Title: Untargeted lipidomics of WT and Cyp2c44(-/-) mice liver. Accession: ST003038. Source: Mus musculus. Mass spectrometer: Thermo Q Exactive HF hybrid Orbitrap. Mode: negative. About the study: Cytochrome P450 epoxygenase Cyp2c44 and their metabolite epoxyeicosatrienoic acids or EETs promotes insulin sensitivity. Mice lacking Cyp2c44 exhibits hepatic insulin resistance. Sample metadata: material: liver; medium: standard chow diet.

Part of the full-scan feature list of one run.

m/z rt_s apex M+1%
1004.8132 79 2.1e5 -
800.8040 79 2.1e5 -
537.9028 79 2.0e5 -
842.8288 79 2.0e5 -
793.3616 79 2.0e5 -
897.8138 79 1.9e5 -
772.8002 79 1.7e5 -
704.8130 79 1.6e5 -
680.8486 79 1.5e5 -
863.8209 79 1.5e5 -
923.8211 79 1.5e5 -
392.8784 79 1.4e5 -
868.7908 79 1.4e5 -
315.5505 79 1.4e5 -
318.3557 79 1.4e5 -
263.0973 79 1.4e5 -
383.0653 79 1.3e5 -
931.8089 79 1.3e5 -
247.9869 79 1.3e5 -
249.9398 79 1.2e5 -
978.8032 79 1.2e5 -
635.0167 79 1.2e5 -
1072.7980 79 1.2e5 -
539.0234 79 1.1e5 -
531.9321 79 1.1e5 -
769.8269 79 9.1e4 -
583.8832 79 8.8e4 -
944.8093 80 9.7e5 24
594.8425 80 6.2e5 -
730.8182 80 6.0e5 -
688.8331 80 5.9e5 -
295.0807 80 5.9e5 -
620.8455 80 5.8e5 -
1012.7969 80 5.7e5 33
552.8586 80 5.5e5 -
662.8304 80 5.4e5 -
824.8094 80 5.2e5 -
918.8068 80 5.0e5 -
484.8709 80 4.7e5 -
719.8583 80 4.5e5 -
753.8518 80 4.4e5 -
390.8811 80 4.4e5 -
892.7966 80 3.7e5 -
237.0382 80 3.6e5 -
363.0680 80 3.6e5 -
322.8939 80 3.2e5 -
431.0552 80 3.0e5 -
986.7944 80 3.0e5 -
596.8398 80 2.6e5 -
970.8164 80 2.5e5 -
835.3446 80 2.4e5 68
265.9507 80 2.3e5 -
706.8532 80 2.2e5 -
499.0423 80 2.2e5 -
664.8280 80 2.1e5 -
732.8167 80 2.1e5 -
659.8586 80 2.0e5 -
300.9603 80 1.9e5 -
1028.7717 80 1.7e5 -
567.0296 80 1.7e5 -
617.8763 80 1.6e5 -
568.8391 80 1.6e5 -
305.0260 80 1.5e5 -
920.8058 80 1.5e5 -
327.9705 80 1.5e5 -
636.8256 80 1.4e5 -
1054.7801 80 1.4e5 -
500.8529 80 1.4e5 -
809.3394 80 1.4e5 -
728.3495 80 1.3e5 -
296.8908 80 1.3e5 -
324.8908 80 1.2e5 -
596.8840 80 1.1e5 -
840.7867 80 9.8e4 -
254.9059 80 9.3e4 -
225.0619 80 8.2e4 -
360.9754 81 6.0e5 -
267.0737 81 6.0e5 16
406.9816 81 4.8e5 -
428.9624 81 4.5e5 -
474.9687 81 3.9e5 -
416.8840 81 3.9e5 -
496.9504 81 3.8e5 -
564.9369 81 3.7e5 -
348.8965 81 2.9e5 -
632.9241 81 2.8e5 -
542.9561 81 2.5e5 -
308.9836 81 2.3e5 -
700.9108 81 2.3e5 -
460.8656 81 2.1e5 -
610.9427 81 1.8e5 -
403.0489 81 1.6e5 -
471.0355 81 1.5e5 -
768.8992 81 1.4e5 -
463.9446 81 1.3e5 -
266.9326 81 1.3e5 -
678.9307 81 1.3e5 -
376.9709 81 1.2e5 -
444.9582 81 1.2e5 -
512.9238 81 1.1e5 -
203.0189 82 1.0e6 -
292.9881 82 1.0e6 -
219.0137 82 4.7e5 -
287.0014 82 3.3e5 -
338.9941 82 1.7e5 -
224.9999 82 1.5e5 -
312.0959 82 1.4e5 -
200.1198 83 1.2e5 -
258.9159 84 2.6e5 -
267.1048 86 4.5e5 -
263.1138 87 7.7e5 -
212.9796 87 7.5e5 -
401.1077 87 2.4e5 -
219.0876 87 1.7e5 -
333.1202 88 1.1e6 -
217.1083 88 1.1e6 -
275.1503 88 7.7e5 -
337.0704 88 7.5e5 -
271.0826 88 7.0e5 -
247.0825 88 6.3e5 -
289.0935 88 5.7e5 -
319.1045 88 5.0e5 -
321.1201 88 4.6e5 -
229.0719 88 4.3e5 -
287.0778 88 4.0e5 -
363.1316 88 3.9e5 -
361.1161 88 3.8e5 -
275.0774 88 3.4e5 -
253.1084 89 1.1e6 -
303.1457 89 1.1e6 -
233.1033 89 1.1e6 -
305.1250 89 1.1e6 -
285.0985 89 1.1e6 -
401.1460 89 1.1e6 -
357.1201 89 1.0e6 -
345.1199 89 1.0e6 -
387.1304 89 9.3e5 -
431.1567 89 9.2e5 -
343.1769 89 9.1e5 -
243.0876 89 9.1e5 -
231.0876 89 8.9e5 -
371.0969 89 8.6e5 -
305.1613 89 8.3e5 -
349.1875 89 8.2e5 -
301.0937 89 8.2e5 -
487.1822 89 7.7e5 -
291.1091 89 7.3e5 -
225.0771 89 7.2e5 -
419.1579 89 7.0e5 -
331.1045 89 6.9e5 -
443.1559 89 6.7e5 -
333.1928 89 6.7e5 -
413.1458 89 6.6e5 -
327.1096 89 6.4e5 -
533.2251 89 6.4e5 -
213.0773 89 6.4e5 -
429.1398 89 6.4e5 -
420.1971 89 6.4e5 -
385.1132 89 6.1e5 -
291.0646 89 5.8e5 -
343.1042 89 5.7e5 -
319.1768 89 5.5e5 -
417.1421 89 5.5e5 -
205.1083 89 5.1e5 -
259.0824 89 5.1e5 -
247.1189 89 5.0e5 -
373.1148 89 4.9e5 -
421.1725 89 4.9e5 -
313.0942 89 4.7e5 -
407.1577 89 4.7e5 -
379.1625 89 4.6e5 -
351.0860 89 4.4e5 -
321.1561 89 4.4e5 -
283.0834 89 4.3e5 -
261.1345 89 4.2e5 -
471.2413 89 4.0e5 -
415.1249 89 3.8e5 -
403.1262 89 3.4e5 -
209.0822 89 3.2e5 -
267.0876 89 3.0e5 -
447.1521 89 2.9e5 -
293.1249 89 2.8e5 -
245.0669 89 2.8e5 -
223.0979 90 1.1e6 -
517.2297 90 1.1e6 26
407.1937 90 1.1e6 -
449.2404 90 1.1e6 -
445.1722 90 1.1e6 -
349.1516 90 1.1e6 -
421.2095 90 1.0e6 -
243.1239 90 1.0e6 -
503.2146 90 1.0e6 29
505.2306 90 1.0e6 32
491.2146 90 9.9e5 -
355.1411 90 9.7e5 -
269.1033 90 9.5e5 -
297.0989 90 9.4e5 -
489.1989 90 9.3e5 27
341.1251 90 9.0e5 -
393.1786 90 8.5e5 -
341.1614 90 8.3e5 -
465.2349 90 8.3e5 -
515.2138 90 8.1e5 -
369.1563 90 8.0e5 -
477.1990 90 7.9e5 -
325.1302 90 7.5e5 -
241.0724 90 7.4e5 -
475.1826 90 7.2e5 -
441.1769 90 7.2e5 -
257.1397 90 7.2e5 -
501.1981 90 6.9e5 -
427.1613 90 6.9e5 -
463.2562 90 6.8e5 -
479.2509 90 6.7e5 -
261.0981 90 6.6e5 -
313.1666 90 6.5e5 -
295.1196 90 6.5e5 -
311.1150 90 6.4e5 -
231.1240 90 6.4e5 -
293.0803 90 5.9e5 -
545.2243 90 5.9e5 -
259.1552 90 5.9e5 -
371.2082 90 5.7e5 -
479.2147 90 5.7e5 -
437.2039 90 5.6e5 -
563.2702 90 5.4e5 -
383.1352 90 5.4e5 -
335.1721 90 5.3e5 -
291.1455 90 5.3e5 -
571.2386 90 5.2e5 -
473.1665 90 5.2e5 -
421.2452 90 5.1e5 -
397.1507 90 5.1e5 -
379.1985 90 4.8e5 -
531.2095 90 4.8e5 -
519.2092 90 4.8e5 -
399.1297 90 4.7e5 -
407.2296 90 4.5e5 -
565.2857 90 4.5e5 -
203.0928 90 4.4e5 -
521.2253 90 4.4e5 -
461.1675 90 4.3e5 -
237.0771 90 4.2e5 -
557.2226 90 4.2e5 -
369.1194 90 4.2e5 -
451.2193 90 4.2e5 -
245.1395 90 4.0e5 -
497.2019 90 3.9e5 -
529.1935 90 3.9e5 -
453.2133 90 3.8e5 -
463.1838 90 3.8e5 -
507.2083 90 3.8e5 -
465.1981 90 3.7e5 -
391.2347 90 3.6e5 -
321.1923 90 3.5e5 -
309.1354 90 3.4e5 -
353.1244 90 3.3e5 -
575.2342 90 3.2e5 -
367.1403 90 3.1e5 -
379.2346 90 3.1e5 -
563.2339 90 3.0e5 -
483.2413 90 2.9e5 -
337.1303 90 2.7e5 -
515.1775 90 2.5e5 -
533.2615 91 1.1e6 28
457.2086 91 1.1e6 26
385.1878 91 1.1e6 -
491.2507 91 1.1e6 -
297.1352 91 1.1e6 -
419.2297 91 1.0e6 -
413.1825 91 1.0e6 -
493.2300 91 1.0e6 -
519.2457 91 9.9e5 -
445.2450 91 9.4e5 -
499.2185 91 9.1e5 -
357.1927 91 9.0e5 -
339.1457 91 8.9e5 -
485.2026 91 8.8e5 -
547.2404 91 8.1e5 -
389.2192 91 8.0e5 -
455.1924 91 7.9e5 -
365.1824 91 7.7e5 -
493.2661 91 7.7e5 -
561.2547 91 7.7e5 -
547.2929 91 7.1e5 -
507.2456 91 6.9e5 -
457.1718 91 6.8e5 -
507.2812 91 6.7e5 -
397.1875 91 6.5e5 -
469.2071 91 6.1e5 -
371.1887 91 6.1e5 -
383.1720 91 5.8e5 -
267.1240 91 5.6e5 -
551.2715 91 5.6e5 -
321.0752 91 5.5e5 -
277.1297 91 5.3e5 -
541.2279 91 4.7e5 -
411.1661 91 4.7e5 -
523.2762 91 4.6e5 -
499.1817 91 4.6e5 -
591.2657 91 4.5e5 -
633.3132 91 4.4e5 -
543.2085 91 4.3e5 -
517.1936 91 4.3e5 -
447.2609 91 4.1e5 -
643.2977 91 4.1e5 -
469.1702 91 3.9e5 -
425.1825 91 3.9e5 -
495.2449 91 3.9e5 -
513.1966 91 3.9e5 -
601.2500 91 3.8e5 -
483.1855 91 3.8e5 -
593.3187 91 3.7e5 -
503.1777 91 3.6e5 -
521.2953 91 3.6e5 -
464.2228 91 3.3e5 -
455.1557 91 3.3e5 -
381.1578 91 3.3e5 -
659.2927 91 3.2e5 -
349.1056 91 3.2e5 -
565.3230 91 3.1e5 -
279.1242 91 3.0e5 -
323.0907 91 2.7e5 -
579.2654 91 2.6e5 -
467.2492 91 2.5e5 -
531.2452 92 1.2e6 -
473.2396 92 1.1e6 -
545.2591 92 1.0e6 -
531.2804 92 9.2e5 -
487.2550 92 9.1e5 -
543.2446 92 9.1e5 -
471.1870 92 9.0e5 -
529.2290 92 8.7e5 35
549.2562 92 8.6e5 -
575.2709 92 8.4e5 -
571.2754 92 8.4e5 31
475.2554 92 8.3e5 -
391.2135 92 8.1e5 -
587.2707 92 8.0e5 -
561.2916 92 8.0e5 -
589.2864 92 7.8e5 -
427.1981 92 7.8e5 -
573.2548 92 7.6e5 -
513.2333 92 7.6e5 -
541.2652 92 7.5e5 -
255.1241 92 7.2e5 -
519.2813 92 7.2e5 -
527.2489 92 7.1e5 -
501.2703 92 6.9e5 -
547.2751 92 6.8e5 -
301.1665 92 6.7e5 -
589.3234 92 6.6e5 -
559.2393 92 6.6e5 -
591.3028 92 6.4e5 -
437.2400 92 6.4e5 -
393.2141 92 6.3e5 -
545.2966 92 6.2e5 -
605.2817 92 6.1e5 -
535.2406 92 6.0e5 -
351.1219 92 5.8e5 -
645.3132 92 5.6e5 -
355.1772 92 5.5e5 -
441.2136 92 5.4e5 -
599.2695 92 5.4e5 -
555.2432 92 5.4e5 -
585.2537 92 5.3e5 -
423.2247 92 5.3e5 -
533.2955 92 5.3e5 -
617.2815 92 5.0e5 -
647.3286 92 5.0e5 -
307.0961 92 4.9e5 -
631.2975 92 4.9e5 -
483.2235 92 4.8e5 -
527.2125 92 4.8e5 -
485.1657 92 4.5e5 -
505.1902 92 4.4e5 -
481.2290 92 4.4e5 -
365.1012 92 4.4e5 -
613.2850 92 4.4e5 -
511.2175 92 4.4e5 -
631.3332 92 4.3e5 -
657.3133 92 4.3e5 -
589.2500 92 4.2e5 -
569.2590 92 4.2e5 -
615.2654 92 4.2e5 -
621.3131 92 4.0e5 -
607.3336 92 3.7e5 -
379.1169 92 3.6e5 -
471.1497 92 3.6e5 -
439.1973 92 3.5e5 -
459.1512 92 3.4e5 -
633.2770 92 3.4e5 -
675.3242 92 3.4e5 -
335.0909 92 3.3e5 -
537.2919 92 3.2e5 -
647.2928 92 3.2e5 -
587.2341 92 3.1e5 -
673.3083 92 3.1e5 -
281.1399 92 3.1e5 -
441.1395 92 3.0e5 -
